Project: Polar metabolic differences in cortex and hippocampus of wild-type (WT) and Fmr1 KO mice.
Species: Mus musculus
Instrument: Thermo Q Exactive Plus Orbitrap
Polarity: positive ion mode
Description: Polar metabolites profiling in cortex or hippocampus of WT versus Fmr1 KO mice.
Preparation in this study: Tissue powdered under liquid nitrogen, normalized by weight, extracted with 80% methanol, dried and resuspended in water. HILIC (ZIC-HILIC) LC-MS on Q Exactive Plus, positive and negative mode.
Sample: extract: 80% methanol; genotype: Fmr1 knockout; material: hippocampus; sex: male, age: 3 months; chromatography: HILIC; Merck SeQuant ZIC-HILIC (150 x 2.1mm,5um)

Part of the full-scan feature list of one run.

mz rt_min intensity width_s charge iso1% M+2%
132.077 1.29 4.0e4 60 - - -
325.143 1.29 3.9e4 74 - - -
167.118 1.29 3.9e4 29 - - -
208.133 1.29 3.8e4 6 - - -
238.167 1.29 3.3e4 53 - - -
114.128 1.34 3.9e5 15 - - -
183.186 1.34 3.7e5 16 1 12 -
156.158 1.34 3.7e5 12 - - -
236.028 1.34 2.7e5 17 - - -
74.072 1.34 2.6e5 12 - - -
280.036 1.34 2.5e5 9 - - -
243.185 1.34 2.4e5 13 - - -
290.074 1.34 2.2e5 15 - - -
121.966 1.34 2.1e5 9 - - -
206.025 1.34 2.0e5 10 - - -
112.051 1.34 2.0e5 12 - - -
411.094 1.34 1.9e5 12 - - -
212.091 1.34 1.9e5 7 - - -
232.040 1.34 1.7e5 6 - - -
98.072 1.34 1.6e5 77 - - -
327.073 1.34 1.5e5 16 - - -
133.076 1.34 1.3e5 15 - - -
153.139 1.34 1.3e5 15 - - -
176.020 1.34 1.2e5 12 - - -
212.087 1.34 1.2e5 13 - - -
198.055 1.34 1.2e5 13 - - -
238.026 1.34 1.2e5 10 - - -
292.073 1.34 1.1e5 16 - - -
381.120 1.34 1.0e5 12 - - -
198.080 1.34 1.0e5 10 - - -
209.107 1.34 9.9e4 10 - - -
115.123 1.34 7.4e4 13 - - -
146.009 1.34 7.3e4 10 - - -
163.087 1.34 5.1e4 22 - - -
141.102 1.34 4.7e4 12 - - -
215.094 1.34 4.1e4 7 - - -
744.598 1.39 5.8e5 10 1 47 16
806.541 1.39 1.3e5 7 - - -
880.511 1.39 1.2e5 9 - - -
558.379 1.39 1.2e5 7 - - -
520.355 1.39 9.4e4 6 - - -
780.528 1.39 9.4e4 9 - - -
810.681 1.41 5.4e5 12 1 48 -
651.534 1.41 5.1e5 10 1 48 13
859.532 1.41 5.1e5 10 1 55 18
885.548 1.41 4.7e5 10 1 52 -
551.503 1.41 4.1e5 10 1 41 -
834.527 1.41 4.1e5 12 1 50 -
736.543 1.41 3.9e5 7 1 54 -
792.605 1.41 3.8e5 7 1 56 -
800.660 1.41 3.2e5 13 1 48 20
766.559 1.41 3.2e5 10 1 47 -
93.060 1.41 2.9e5 10 - - -
492.324 1.41 2.8e5 9 1 22 -
792.669 1.41 2.7e5 10 1 49 -
808.512 1.41 2.5e5 10 1 48 -
884.542 1.41 2.5e5 9 - - -
810.526 1.41 2.3e5 10 1 41 -
623.503 1.41 2.2e5 9 1 39 -
824.554 1.41 1.8e5 10 1 47 -
784.512 1.41 1.6e5 10 1 60 -
784.664 1.41 1.6e5 12 1 44 -
808.665 1.41 1.6e5 10 1 51 -
564.535 1.41 1.6e5 14 1 57 -
92.947 1.41 1.6e5 12 - - -
700.572 1.41 1.3e5 9 - - -
754.619 1.41 1.3e5 10 - - -
100.510 1.41 1.2e5 10 - - -
575.503 1.41 1.0e5 10 - - -
858.524 1.41 1.0e5 12 - - -
648.629 1.41 9.8e4 10 - - -
760.512 1.41 9.6e4 9 - - -
740.543 1.41 8.9e4 7 - - -
909.546 1.41 8.8e4 12 - - -
786.526 1.41 8.7e4 9 - - -
682.561 1.41 7.9e4 7 - - -
880.618 1.41 7.9e4 10 - - -
862.606 1.41 7.6e4 9 - - -
582.546 1.41 7.5e4 6 - - -
708.576 1.41 7.2e4 14 - - -
882.517 1.41 6.7e4 7 - - -
80.955 1.41 5.3e4 7 - - -
798.644 1.41 4.9e4 6 - - -
840.575 1.44 5.4e5 12 1 57 18
708.511 1.44 5.1e5 12 1 53 15
73.717 1.44 4.2e5 9 - - -
605.550 1.44 4.2e5 14 1 39 -
890.638 1.44 3.8e5 10 1 50 -
530.347 1.44 3.6e5 12 1 30 -
475.297 1.44 3.5e5 9 1 28 -
782.650 1.44 3.3e5 12 1 51 -
133.101 1.44 3.0e5 14 - - -
339.289 1.44 2.4e5 30 - - -
603.535 1.44 2.4e5 10 1 47 -
501.285 1.44 1.9e5 12 - - -
816.574 1.44 1.8e5 13 1 46 -
499.269 1.44 1.8e5 14 1 37 -
73.828 1.44 1.7e5 10 - - -
371.101 1.44 1.6e5 13 - - -
313.273 1.44 1.4e5 40 - - -
658.411 1.44 1.4e5 9 - - -
749.532 1.44 1.3e5 10 1 49 -
607.391 1.44 1.3e5 10 - - -
636.398 1.44 1.2e5 6 - - -
598.487 1.44 1.2e5 10 - - -
828.691 1.44 1.2e5 19 - - -
826.675 1.44 1.1e5 12 1 65 -
223.064 1.44 1.1e5 14 - - -
864.621 1.44 1.1e5 10 1 63 -
437.302 1.44 1.1e5 22 - - -
613.519 1.44 1.0e5 9 - - -
473.318 1.44 1.0e5 9 - - -
772.629 1.44 1.0e5 12 - - -
620.598 1.44 9.3e4 6 - - -
614.441 1.44 9.2e4 10 - - -
883.531 1.44 8.6e4 7 - - -
483.274 1.44 8.5e4 12 - - -
489.313 1.44 8.3e4 7 - - -
75.608 1.44 8.2e4 9 - - -
87.615 1.44 8.1e4 10 - - -
724.450 1.44 8.0e4 6 - - -
766.655 1.44 8.0e4 10 - - -
549.488 1.44 7.6e4 9 - - -
900.560 1.44 7.3e4 7 - - -
93.172 1.44 7.1e4 6 - - -
98.618 1.44 6.9e4 9 - - -
776.542 1.44 6.9e4 7 - - -
630.618 1.44 6.7e4 7 - - -
499.334 1.44 6.5e4 12 - - -
100.621 1.44 6.3e4 6 - - -
84.725 1.44 6.3e4 10 - - -
467.278 1.44 6.0e4 9 - - -
351.180 1.44 5.9e4 23 - - -
572.358 1.44 5.5e4 6 - - -
780.634 1.44 5.5e4 6 - - -
373.296 1.44 5.5e4 12 - - -
854.574 1.44 5.2e4 9 - - -
368.388 1.46 3.7e5 14 1 26 -
326.341 1.46 2.7e5 16 1 24 -
340.357 1.46 2.2e5 16 - - -
337.201 1.46 2.1e5 10 - - -
341.305 1.46 1.8e5 35 - - -
424.451 1.46 1.8e5 16 - - -
818.590 1.46 1.7e5 17 1 46 -
386.341 1.46 1.7e5 12 - - -
147.080 1.46 1.7e5 47 - - -
87.839 1.46 1.5e5 14 - - -
442.404 1.46 1.4e5 14 - - -
452.482 1.46 1.4e5 14 - - -
427.251 1.46 1.4e5 14 - - -
354.373 1.46 1.2e5 16 - - -
628.194 1.46 1.1e5 10 - - -
610.184 1.46 1.0e5 13 - - -
189.112 1.46 9.7e4 39 - - -
517.280 1.46 8.3e4 9 - - -
73.716 1.46 8.0e4 10 - - -
297.082 1.46 7.4e4 7 - - -
354.336 1.46 7.2e4 10 - - -
554.176 1.46 6.7e4 6 - - -
384.383 1.46 6.2e4 16 - - -
87.951 1.46 6.2e4 12 - - -
445.120 1.46 4.7e4 7 - - -
518.311 1.48 1.6e5 16 - - -
592.372 1.48 1.0e5 10 - - -
732.555 1.48 9.5e4 13 - - -
355.070 1.48 8.5e4 9 - - -
463.329 1.48 6.9e4 16 - - -
692.522 1.48 5.2e4 10 - - -
505.411 1.51 4.9e5 12 1 33 -
940.498 1.51 2.7e5 9 2 86 -
782.569 1.51 1.6e5 12 1 59 -
772.937 1.51 1.2e5 7 - - -
680.424 1.51 8.5e4 6 - - -
319.284 1.51 8.1e4 16 - - -
829.695 1.51 7.6e4 13 - - -
736.927 1.51 6.7e4 6 - - -
760.584 1.53 5.6e5 24 1 43 17
421.317 1.53 4.7e5 33 1 25 -
703.574 1.53 1.5e5 16 1 47 -
692.918 1.53 1.4e5 10 2 72 -
764.939 1.53 1.3e5 10 2 96 -
424.363 1.53 8.6e4 10 - - -
494.529 1.53 8.1e4 19 - - -
614.385 1.53 7.1e4 10 - - -
706.538 1.53 5.8e4 9 - - -
372.293 1.56 2.2e5 24 - - -
470.435 1.56 1.5e5 16 1 44 -
257.267 1.56 5.1e4 11 - - -
508.545 1.58 2.6e5 22 1 39 -
480.514 1.58 1.5e5 17 - - -
300.253 1.58 1.5e5 30 - - -
156.042 1.58 1.1e5 23 - - -
358.368 1.58 1.1e5 34 - - -
511.303 1.58 6.2e4 11 - - -
81.289 1.58 5.4e4 19 - - -
454.155 1.60 5.1e5 16 1 22 -
256.081 1.60 2.5e5 16 - - -
73.137 1.60 2.3e5 10 - - -
592.324 1.60 2.3e5 30 1 39 -
270.279 1.60 2.3e5 30 - - -
385.306 1.60 1.9e5 22 - - -
536.576 1.60 1.6e5 23 1 48 -
522.561 1.60 1.6e5 19 - - -
432.238 1.60 1.0e5 24 - - -
610.335 1.60 1.0e5 29 - - -
310.310 1.60 8.3e4 20 - - -
453.486 1.60 5.7e4 10 - - -
298.310 1.63 5.1e5 24 1 23 -
204.087 1.63 4.3e5 23 - - -
567.554 1.63 3.4e5 17 1 24 -
186.076 1.63 3.0e5 23 - - -
256.263 1.63 2.7e5 36 - - -
910.487 1.63 2.0e5 16 2 80 -
126.055 1.63 1.5e5 22 - - -
918.484 1.63 1.4e5 14 2 81 -
546.524 1.63 1.4e5 20 - - -
385.273 1.63 1.4e5 33 - - -
102.165 1.63 1.1e5 16 - - -
550.547 1.63 1.1e5 17 - - -
550.592 1.63 1.0e5 32 - - -
594.582 1.63 1.0e5 16 - - -
102.221 1.63 9.9e4 20 - - -
168.065 1.63 9.8e4 19 - - -
416.214 1.63 9.6e4 26 - - -
819.286 1.63 9.5e4 14 - - -
936.518 1.63 8.4e4 14 2 76 -
873.648 1.63 7.1e4 13 - - -
756.633 1.63 6.9e4 27 - - -
922.002 1.63 6.7e4 9 - - -
182.045 1.63 6.2e4 9 - - -
286.237 1.65 2.8e5 32 - - -
73.025 1.65 1.6e5 14 - - -
584.327 1.65 1.3e5 30 - - -
928.005 1.65 1.3e5 14 2 98 -
344.262 1.65 8.8e4 14 - - -
90.055 1.65 7.1e4 19 - - -
98.060 1.65 7.0e4 16 - - -
276.096 1.65 6.7e4 10 - - -
311.258 1.65 6.7e4 19 - - -
812.653 1.65 6.4e4 13 - - -
283.263 1.65 5.1e4 9 - - -
337.274 1.65 4.8e4 16 - - -
361.273 1.68 4.1e5 24 1 23 -
934.009 1.68 2.7e5 27 1 25 -
860.313 1.68 1.8e5 11 1 40 -
281.247 1.68 1.6e5 17 - - -
934.511 1.68 1.5e5 17 - - -
179.034 1.68 1.1e5 20 - - -
299.258 1.68 9.5e4 16 - - -
340.293 1.68 8.0e4 24 - - -
581.308 1.68 7.9e4 11 - - -
527.317 1.68 7.6e4 16 - - -
386.309 1.68 4.6e4 10 - - -
570.282 1.70 4.5e5 24 1 35 -
415.211 1.70 3.3e5 24 - - -
531.533 1.70 2.3e5 9 - - -
601.334 1.70 1.8e5 27 - - -
348.201 1.70 1.1e5 26 - - -
282.279 1.70 1.0e5 43 - - -
991.343 1.70 1.0e5 7 - - -
271.227 1.70 8.6e4 17 - - -
303.231 1.70 7.5e4 9 - - -
287.149 1.70 7.1e4 24 - - -
263.237 1.70 6.6e4 14 - - -
502.290 1.70 6.6e4 23 - - -
299.162 1.72 4.2e5 9 - - -
583.324 1.72 3.8e5 30 - - -
304.175 1.72 2.9e5 19 - - -
263.200 1.72 1.9e5 16 - - -
269.211 1.72 1.7e5 23 - - -
297.242 1.72 1.5e5 26 - - -
295.226 1.72 1.4e5 23 - - -
279.231 1.72 1.3e5 24 - - -
621.303 1.72 1.3e5 26 - - -
335.185 1.72 1.3e5 24 - - -
524.298 1.72 1.3e5 26 - - -
267.195 1.72 1.0e5 26 - - -
555.293 1.72 9.5e4 23 - - -
288.199 1.72 9.0e4 14 - - -
466.329 1.72 8.6e4 19 - - -
254.248 1.72 7.5e4 27 - - -
298.274 1.72 7.3e4 26 - - -
232.081 1.72 7.1e4 11 - - -
343.190 1.72 6.8e4 11 - - -
235.206 1.72 6.3e4 10 - - -
240.232 1.75 3.0e5 37 - - -
526.314 1.75 2.1e5 27 - - -
544.339 1.75 1.9e5 16 - - -
253.216 1.75 1.4e5 23 - - -
284.961 1.75 1.3e5 17 - - -
330.336 1.75 1.2e5 27 - - -
288.180 1.75 1.2e5 13 - - -
83.086 1.75 9.5e4 49 - - -
295.190 1.75 8.3e4 16 - - -
404.095 1.75 8.3e4 14 - - -
150.055 1.75 7.5e4 19 - - -
119.086 1.77 5.2e5 56 - - -
230.248 1.77 3.7e5 26 - - -
482.324 1.77 3.3e5 29 1 26 -
933.508 1.77 3.2e5 27 - - -
214.216 1.77 2.5e5 22 - - -
326.163 1.77 2.3e5 19 - - -
345.274 1.77 1.8e5 13 - - -
159.065 1.77 1.4e5 13 - - -
603.293 1.77 1.4e5 20 - - -
269.174 1.77 1.4e5 23 - - -
191.179 1.77 1.3e5 22 - - -
236.113 1.77 1.1e5 14 - - -
221.153 1.77 1.1e5 26 - - -
277.216 1.77 8.9e4 22 - - -
314.269 1.77 8.5e4 34 - - -
211.169 1.77 7.6e4 17 - - -
788.615 1.77 7.1e4 30 - - -
438.298 1.77 6.9e4 20 - - -
923.486 1.77 6.7e4 14 - - -
526.293 1.77 6.6e4 14 - - -
268.227 1.77 6.1e4 13 - - -
376.234 1.77 5.0e4 14 - - -
335.221 1.79 5.2e5 20 1 21 -
228.196 1.79 4.3e5 20 - - -
317.211 1.79 4.2e5 16 1 18 -
271.154 1.79 2.0e5 14 - - -
149.096 1.79 2.0e5 29 - - -
299.200 1.79 1.8e5 13 - - -
242.248 1.79 1.7e5 30 - - -
400.342 1.79 1.5e5 26 - - -
233.153 1.79 1.3e5 16 - - -
352.248 1.79 1.1e5 10 - - -
258.116 1.79 1.1e5 12 - - -
239.164 1.79 1.1e5 22 - - -
197.154 1.79 9.8e4 22 - - -
249.185 1.79 8.9e4 19 - - -
175.148 1.79 8.6e4 20 - - -
332.207 1.79 8.2e4 10 - - -
127.112 1.79 7.6e4 13 - - -
228.123 1.79 6.8e4 11 - - -
233.190 1.79 6.5e4 24 - - -
311.185 1.79 6.4e4 9 - - -
184.073 1.82 2.6e5 32 - - -
172.112 1.82 2.0e5 24 - - -
331.204 1.82 1.5e5 13 - - -
309.228 1.82 1.5e5 16 - - -
256.227 1.82 1.4e5 23 - - -
212.091 1.82 9.5e4 24 - - -
320.207 1.82 9.3e4 14 - - -
265.180 1.82 9.0e4 20 - - -
221.117 1.82 8.5e4 30 - - -
212.201 1.82 7.8e4 16 - - -
480.308 1.82 7.0e4 11 - - -
203.143 1.82 6.5e4 14 - - -
279.101 1.82 6.0e4 29 - - -
270.243 1.82 5.3e4 10 - - -
174.131 1.84 3.8e5 10 - - -
195.138 1.84 3.4e5 16 - - -
272.185 1.84 3.2e5 13 - - -
244.227 1.84 2.8e5 23 - - -
116.053 1.84 2.4e5 13 - - -
254.211 1.84 2.4e5 10 - - -
454.292 1.84 2.2e5 24 - - -
272.222 1.84 2.1e5 20 - - -
179.107 1.84 1.8e5 23 - - -
163.075 1.84 1.5e5 17 - - -
225.148 1.84 1.5e5 14 - - -
167.070 1.84 1.5e5 19 - - -
151.148 1.84 1.3e5 14 - - -
286.958 1.84 1.3e5 17 - - -
179.143 1.84 1.2e5 20 - - -
147.117 1.84 1.1e5 23 - - -
342.248 1.84 9.3e4 9 - - -
253.180 1.84 9.1e4 23 - - -
183.138 1.84 8.7e4 16 - - -
111.081 1.87 2.6e5 23 - - -
235.133 1.87 2.5e5 19 - - -
205.122 1.87 2.1e5 13 - - -
191.143 1.87 1.9e5 19 - - -
237.148 1.87 1.7e5 20 - - -
251.185 1.87 1.7e5 12 - - -
223.169 1.87 1.6e5 23 - - -
171.102 1.87 1.4e5 23 - - -
219.138 1.87 1.4e5 20 - - -
332.279 1.87 1.4e5 23 - - -
494.324 1.87 1.4e5 22 - - -
99.081 1.87 1.2e5 19 - - -
265.143 1.87 1.2e5 19 - - -
127.075 1.87 1.2e5 23 - - -
267.159 1.87 1.1e5 23 - - -
125.060 1.87 1.0e5 17 - - -
217.107 1.87 9.6e4 20 - - -
157.086 1.87 9.1e4 10 - - -
520.313 1.87 9.0e4 10 - - -
300.290 1.87 8.6e4 32 - - -
159.117 1.87 8.0e4 16 - - -
167.143 1.87 7.7e4 10 - - -
274.165 1.87 7.5e4 9 - - -
207.123 1.87 7.5e4 13 - - -
300.217 1.87 7.4e4 7 - - -
219.123 1.87 6.8e4 9 - - -
382.295 1.87 6.1e4 13 - - -
229.199 1.87 5.7e4 14 - - -
195.102 1.89 2.8e5 17 - - -
